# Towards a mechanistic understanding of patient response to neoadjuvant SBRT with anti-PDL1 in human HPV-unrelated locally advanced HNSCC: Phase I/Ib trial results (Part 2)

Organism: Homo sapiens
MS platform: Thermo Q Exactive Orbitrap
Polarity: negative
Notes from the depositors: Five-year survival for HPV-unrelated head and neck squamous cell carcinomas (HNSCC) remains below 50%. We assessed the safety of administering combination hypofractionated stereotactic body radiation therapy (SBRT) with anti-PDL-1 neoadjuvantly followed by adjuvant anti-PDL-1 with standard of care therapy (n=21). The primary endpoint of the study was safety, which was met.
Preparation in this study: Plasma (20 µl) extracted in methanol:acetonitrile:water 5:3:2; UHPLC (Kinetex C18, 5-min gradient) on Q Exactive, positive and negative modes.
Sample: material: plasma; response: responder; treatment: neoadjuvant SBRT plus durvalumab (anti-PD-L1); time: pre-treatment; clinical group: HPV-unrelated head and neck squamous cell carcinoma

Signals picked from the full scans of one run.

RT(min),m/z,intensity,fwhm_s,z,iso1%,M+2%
1.35,104.010,9.1e3,30,-,-,-
1.35,124.954,6.9e3,5,-,-,-
1.37,165.074,5.7e4,16,-,-,-
1.37,178.050,5.5e4,11,-,-,-
1.41,148.014,4.9e3,4,-,-,-
1.41,88.039,4.7e3,4,-,-,-
1.42,146.995,6.2e3,7,-,-,-
1.42,240.981,6.0e3,7,-,-,-
1.42,161.937,5.1e3,4,-,-,-
1.42,126.864,5.0e3,2,-,-,-
1.42,150.001,4.2e3,4,-,-,-
1.43,99.007,1.4e4,11,-,-,-
1.43,110.969,4.6e3,2,-,-,-
1.43,271.068,4.5e3,3,-,-,-
1.43,73.015,1.4e4,33,-,-,-
1.43,142.995,4.7e3,4,-,-,-
1.44,131.035,1.4e4,5,-,-,-
1.44,147.066,7.8e3,8,-,-,-
1.45,91.029,1.5e5,5,-,-,-
1.45,88.987,5.9e4,40,-,-,-
1.45,201.112,4.1e4,8,-,-,-
1.45,132.899,2.7e4,39,-,-,-
1.45,126.030,2.4e4,51,-,-,-
1.45,132.029,1.8e4,21,-,-,-
1.45,99.007,1.5e4,3,-,-,-
1.45,168.040,1.2e4,9,-,-,-
1.45,129.018,1.1e4,18,-,-,-
1.45,243.909,1.1e4,39,-,-,-
1.45,290.934,9.5e3,20,-,-,-
1.45,176.046,7.2e3,8,-,-,-
1.45,140.071,6.4e3,4,-,-,-
1.45,141.066,6.4e3,25,-,-,-
1.45,109.998,6.1e3,15,-,-,-
1.45,109.014,5.8e3,8,-,-,-
1.45,130.013,5.8e3,2,-,-,-
1.45,161.947,5.8e3,3,-,-,-
1.45,210.958,5.2e3,4,-,-,-
1.45,108.027,4.7e3,2,-,-,-
1.45,215.092,4.6e3,3,-,-,-
1.47,106.927,9.8e3,29,-,-,-
1.47,138.889,6.5e3,7,-,-,-
1.47,178.932,6.2e3,5,-,-,-
1.47,96.976,6.0e3,14,-,-,-
1.47,212.932,5.5e3,8,-,-,-
1.47,117.044,5.3e3,3,-,-,-
1.48,105.029,5.2e3,5,-,-,-
1.49,98.011,5.9e3,12,-,-,-
1.50,348.000,2.4e4,41,-,-,-
1.50,99.007,1.4e4,4,-,-,-
1.50,163.839,1.0e4,31,-,-,-
1.50,264.943,9.2e3,5,-,-,-
1.50,216.853,8.6e3,38,-,-,-
1.50,96.027,6.3e3,3,-,-,-
1.50,308.956,5.8e3,4,-,-,-
1.50,285.942,5.6e3,9,-,-,-
1.50,167.045,5.3e3,4,-,-,-
1.50,125.023,5.0e3,4,-,-,-
1.51,137.891,2.1e4,37,-,-,-
1.51,240.910,1.5e4,38,-,-,-
1.51,220.886,1.3e4,51,-,-,-
1.51,131.035,1.2e4,4,-,-,-
1.51,106.013,8.5e3,32,-,-,-
1.51,203.936,6.5e3,5,-,-,-
1.51,154.025,5.9e3,6,-,-,-
1.52,248.924,8.9e3,15,-,-,-
1.52,120.953,6.7e3,18,-,-,-
1.52,93.033,1.1e4,9,-,-,-
1.52,200.880,1.0e4,39,-,-,-
1.52,302.952,6.2e3,4,-,-,-
1.53,151.039,7.1e4,9,1,8,-
1.53,172.940,6.4e3,11,-,-,-
1.53,171.955,6.2e3,13,-,-,-
1.53,180.965,4.9e3,3,-,-,-
1.55,82.016,7.7e3,6,-,-,-
1.56,190.888,4.6e3,3,-,-,-
1.56,135.893,6.2e4,33,-,-,-
1.56,129.029,3.6e4,22,-,-,-
1.56,255.822,2.1e4,33,-,-,-
1.56,257.819,1.7e4,33,-,-,-
1.56,347.003,1.5e4,40,-,-,-
1.56,114.038,1.3e4,38,-,-,-
1.56,196.943,1.2e4,12,-,-,-
1.56,131.035,1.1e4,3,-,-,-
1.56,155.960,1.0e4,42,-,-,-
1.56,165.836,9.4e3,19,-,-,-
1.56,148.964,6.5e3,6,-,-,-
1.56,156.920,6.4e3,14,-,-,-
1.56,125.023,6.2e3,4,-,-,-
1.56,238.954,5.9e3,5,-,-,-
1.56,222.976,5.8e3,8,-,-,-
1.57,91.029,1.5e5,7,-,-,-
1.57,74.023,1.2e5,48,-,-,-
1.57,111.019,7.8e4,52,-,-,-
1.57,140.985,5.8e4,41,-,-,-
1.57,84.027,5.6e4,26,-,-,-
1.57,88.003,5.4e4,46,-,-,-
1.57,102.018,4.2e4,51,-,-,-
1.57,103.002,3.9e4,18,-,-,-
1.57,90.018,3.4e4,36,-,-,-
1.57,104.017,2.4e4,22,-,-,-
